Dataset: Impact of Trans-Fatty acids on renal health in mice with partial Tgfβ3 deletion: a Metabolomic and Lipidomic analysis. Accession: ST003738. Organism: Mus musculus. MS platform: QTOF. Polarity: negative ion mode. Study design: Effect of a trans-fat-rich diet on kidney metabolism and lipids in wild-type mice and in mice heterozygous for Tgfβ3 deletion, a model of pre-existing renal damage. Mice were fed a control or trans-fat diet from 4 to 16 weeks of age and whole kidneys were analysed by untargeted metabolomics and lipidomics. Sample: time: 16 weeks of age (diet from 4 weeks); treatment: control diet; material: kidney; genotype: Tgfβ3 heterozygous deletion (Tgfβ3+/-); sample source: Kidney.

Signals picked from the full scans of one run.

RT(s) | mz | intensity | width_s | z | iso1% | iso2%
866 | 869.555 | 7.3e3 | 18 | - | - | -
867 | 747.520 | 2.2e5 | 29 | 1 | 40 | 9
867 | 832.511 | 2.1e4 | 16 | 1 | 47 | 13
868 | 910.452 | 7.8e3 | 17 | - | - | -
869 | 853.579 | 4.4e4 | 38 | - | - | -
871 | 909.551 | 1.1e5 | 15 | 1 | 50 | 14
873 | 828.577 | 1.4e5 | 28 | 1 | 44 | 12
873 | 896.562 | 6.7e3 | 29 | 1 | 51 | 21
874 | 861.551 | 5.8e4 | 15 | 1 | 47 | 14
880 | 885.554 | 8.5e5 | 17 | 1 | 55 | 14
880 | 953.536 | 1.8e4 | 16 | 1 | 57 | -
881 | 746.515 | 2.1e5 | 13 | - | - | -
881 | 814.501 | 1.1e4 | 12 | 1 | 75 | -
883 | 816.574 | 6.7e3 | 16 | - | - | -
884 | 752.523 | 1.6e4 | 14 | 1 | 49 | 16
885 | 840.581 | 6.4e3 | 33 | 1 | 49 | 20
888 | 810.564 | 1.7e4 | 26 | 1 | 48 | -
890 | 698.513 | 1.6e4 | 19 | 1 | 42 | -
891 | 790.505 | 1.3e4 | 17 | 1 | 50 | 17
891 | 776.559 | 8.9e3 | 32 | - | - | -
892 | 722.515 | 3.2e5 | 15 | 1 | 42 | 8
892 | 760.513 | 9.0e3 | 29 | - | - | -
893 | 836.584 | 6.4e5 | 32 | 1 | 54 | 13
893 | 904.568 | 2.6e4 | 34 | - | - | -
893 | 868.441 | 6.3e3 | 18 | 1 | 42 | -
896 | 716.524 | 3.8e4 | 19 | 1 | 40 | -
897 | 905.571 | 1.3e4 | 35 | - | - | -
899 | 804.579 | 4.4e5 | 28 | 1 | 43 | 10
901 | 881.608 | 7.8e3 | 23 | - | - | -
902 | 872.563 | 1.9e4 | 30 | 1 | 45 | -
904 | 789.586 | 8.8e3 | 33 | 1 | 35 | -
904 | 725.526 | 7.5e3 | 25 | - | - | -
905 | 751.458 | 6.6e3 | 13 | 1 | 46 | 13
908 | 812.579 | 6.2e4 | 28 | 1 | 48 | 13
908 | 788.580 | 1.9e4 | 34 | - | - | -
912 | 772.530 | 1.8e5 | 13 | 1 | 58 | 15
912 | 834.530 | 7.4e4 | 15 | 1 | 47 | -
912 | 840.516 | 1.1e4 | 14 | 1 | 58 | 19
913 | 860.580 | 1.1e4 | 21 | 1 | 59 | -
915 | 610.541 | 8.0e3 | 11 | 1 | 41 | 11
